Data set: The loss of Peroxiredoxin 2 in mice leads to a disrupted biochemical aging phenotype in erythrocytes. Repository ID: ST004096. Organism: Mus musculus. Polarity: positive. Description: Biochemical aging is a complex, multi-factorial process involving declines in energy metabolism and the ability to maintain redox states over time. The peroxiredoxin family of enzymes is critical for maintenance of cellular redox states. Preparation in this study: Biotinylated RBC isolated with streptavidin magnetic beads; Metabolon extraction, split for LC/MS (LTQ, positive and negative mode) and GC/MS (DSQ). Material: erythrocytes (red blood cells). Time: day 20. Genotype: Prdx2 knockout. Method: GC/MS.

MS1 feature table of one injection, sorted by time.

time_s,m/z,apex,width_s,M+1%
213,112.1,1.5e5,1,-
213,67.2,1.5e5,1,-
213,117.2,1.4e5,1,-
213,96.1,1.2e5,1,-
213,63.1,1.2e5,2,-
213,50.4,1.0e5,1,-
213,249.0,5.8e4,4,-
213,118.2,5.8e4,2,-
213,139.9,1.5e5,2,-
213,88.1,1.4e5,2,-
213,95.1,7.6e4,1,-
214,50.7,7.2e4,1,-
214,283.2,6.7e4,1,-
215,91.1,1.0e5,1,-
215,93.0,9.4e4,1,-
215,206.4,1.9e5,1,-
216,144.6,6.0e4,4,-
216,131.3,9.5e4,3,-
216,51.1,6.8e4,3,-
216,143.8,1.1e5,2,-
216,119.6,9.4e4,2,-
217,206.3,1.4e5,1,-
217,221.3,8.5e4,1,-
218,119.2,1.3e5,1,-
218,50.6,5.9e4,3,-
218,79.0,7.5e4,2,-
218,83.9,8.5e4,1,-
219,145.1,1.6e5,4,-
219,54.2,1.0e5,1,-
219,70.0,2.7e5,2,-
219,84.9,7.2e4,3,-
219,52.1,6.2e4,3,-
219,53.8,6.1e4,2,-
220,85.1,1.2e5,3,-
220,102.1,1.8e5,2,-
220,128.1,1.6e5,2,-
220,173.0,1.4e5,2,-
220,101.1,9.7e4,1,-
220,172.3,8.7e4,1,-
220,156.1,7.8e4,1,-
220,127.0,6.3e4,1,-
220,100.1,2.4e5,2,-
220,57.1,1.7e5,3,-
220,157.2,1.5e5,1,-
220,173.4,1.1e5,2,-
220,98.1,8.3e4,1,-
220,114.2,7.7e4,1,-
220,63.1,7.2e4,2,-
221,285.1,2.1e5,1,27
221,277.0,1.7e5,1,-
221,263.4,1.1e5,1,-
221,247.8,1.0e5,2,-
221,50.9,7.3e4,4,-
221,234.7,6.4e4,2,-
221,177.1,2.3e5,1,-
221,248.3,2.1e5,2,-
221,125.1,2.0e5,1,-
221,194.0,1.9e5,2,-
221,203.1,1.9e5,1,-
221,235.1,1.9e5,1,-
221,179.1,1.8e5,1,-
221,252.1,1.8e5,1,-
221,162.9,1.6e5,1,-
221,165.0,1.5e5,1,-
221,96.1,1.4e5,3,-
221,204.2,1.4e5,1,-
221,253.1,1.0e5,1,21
221,103.9,9.9e4,1,-
221,178.2,9.4e4,2,-
221,275.0,8.3e4,1,-
221,89.1,8.2e4,1,-
221,236.1,8.0e4,1,-
221,93.3,7.5e4,2,-
221,110.7,7.4e4,1,-
221,195.1,7.3e4,2,-
221,121.0,6.4e4,1,-
221,135.1,6.0e4,1,-
222,119.1,1.7e5,3,-
222,105.0,1.7e5,1,-
222,149.1,1.1e5,3,-
222,84.1,1.4e5,4,-
222,105.3,1.2e5,2,-
222,144.8,8.8e4,2,-
222,118.2,6.3e4,2,-
222,131.2,2.5e5,2,-
222,218.1,1.7e5,1,-
222,83.0,1.0e5,1,-
222,217.4,7.3e4,2,-
222,61.1,6.4e4,5,-
222,143.3,6.1e4,2,-
222,247.1,5.9e4,1,-
223,190.2,2.5e5,1,-
223,117.1,2.4e5,1,-
223,134.0,2.0e5,1,-
223,103.0,1.8e5,1,-
223,176.1,1.8e5,1,-
223,115.1,1.7e5,1,-
223,55.1,1.5e5,2,-
223,135.1,9.9e4,1,-
223,95.0,9.9e4,1,-
223,173.2,8.1e4,1,-
223,159.1,7.6e4,2,-
223,216.4,7.2e4,1,-
223,66.1,7.1e4,2,-
223,145.8,1.3e5,1,-
223,116.1,6.2e4,1,-
225,146.4,1.6e5,2,-
225,282.1,8.8e4,6,-
226,132.7,8.7e4,2,-
226,189.4,7.3e4,2,-
226,105.1,8.9e4,2,-
226,57.1,6.1e4,2,-
227,190.3,9.1e4,3,-
227,265.1,6.8e4,2,-
228,280.7,1.3e5,3,-
228,187.4,7.5e4,1,-
228,145.8,6.7e4,5,-
229,51.2,6.1e4,2,-
229,133.1,1.2e5,1,-
229,131.1,1.2e5,2,-
229,158.2,8.3e4,1,-
230,116.1,1.6e5,1,-
230,117.1,8.0e4,3,-
230,116.6,7.5e4,1,-
231,189.1,9.5e4,2,-
231,142.1,9.4e4,2,-
231,156.2,7.4e4,1,-
232,190.6,7.3e4,3,-
232,96.1,8.4e4,3,-
232,130.8,6.2e4,2,-
232,283.3,6.3e4,2,-
232,183.2,2.6e5,1,14
232,126.0,2.0e5,1,-
232,198.2,1.9e5,1,-
232,78.1,1.6e5,2,-
232,182.6,1.1e5,1,-
232,54.2,6.1e4,2,-
233,114.1,1.6e5,1,-
233,85.1,1.6e5,2,-
233,70.1,1.3e5,3,-
233,84.2,1.0e5,2,-
233,96.6,9.8e4,1,-
233,125.1,7.1e4,1,-
233,68.1,5.9e4,1,-
233,71.1,1.7e5,2,-
233,99.0,6.4e4,1,-
234,120.1,2.2e5,3,-
234,170.1,7.9e4,6,-
234,118.9,1.1e5,1,-
234,50.3,5.9e4,1,-
235,205.5,6.0e4,1,-
235,280.8,1.1e5,3,-
235,96.2,7.6e4,4,-
235,283.1,6.4e4,1,25
236,248.2,8.7e4,1,-
237,120.0,1.1e5,1,-
237,187.2,6.2e4,2,-
237,128.6,1.2e5,2,-
237,205.3,7.5e4,1,-
237,194.3,7.4e4,2,-
237,130.4,6.9e4,2,-
237,143.1,6.5e4,4,-
238,66.1,6.0e4,3,-
238,83.2,6.0e4,1,-
238,82.2,5.8e4,2,-
238,68.5,1.0e5,2,-
238,267.1,5.9e4,1,-
239,169.7,5.9e4,1,-
240,267.1,6.2e4,1,-
240,96.2,9.0e4,3,-
241,206.5,1.3e5,2,-
242,190.3,6.5e4,2,-
242,280.7,9.4e4,1,-
242,70.2,6.3e4,2,-
242,257.0,5.9e4,2,-
243,87.1,9.2e4,1,-
243,249.0,6.6e4,1,-
243,247.7,1.5e5,1,-
244,93.0,6.8e4,2,-
244,120.2,7.4e4,3,-
244,189.1,1.4e5,3,-
244,95.9,9.1e4,2,-
244,130.4,9.1e4,2,-
244,282.3,7.2e4,3,-
244,264.2,2.7e5,1,-
244,265.0,1.7e5,2,-
244,159.1,1.2e5,1,-
244,144.0,9.4e4,2,-
244,116.1,8.9e4,2,-
244,187.6,8.7e4,2,-
244,177.0,6.5e4,1,-
245,132.1,2.2e5,1,-
245,178.1,1.9e5,1,-
245,172.9,1.8e5,1,-
245,265.3,1.7e5,2,-
245,58.1,1.6e5,2,-
245,130.0,1.6e5,2,-
245,316.0,1.6e5,1,13
245,137.2,1.4e5,1,-
245,99.3,1.4e5,2,-
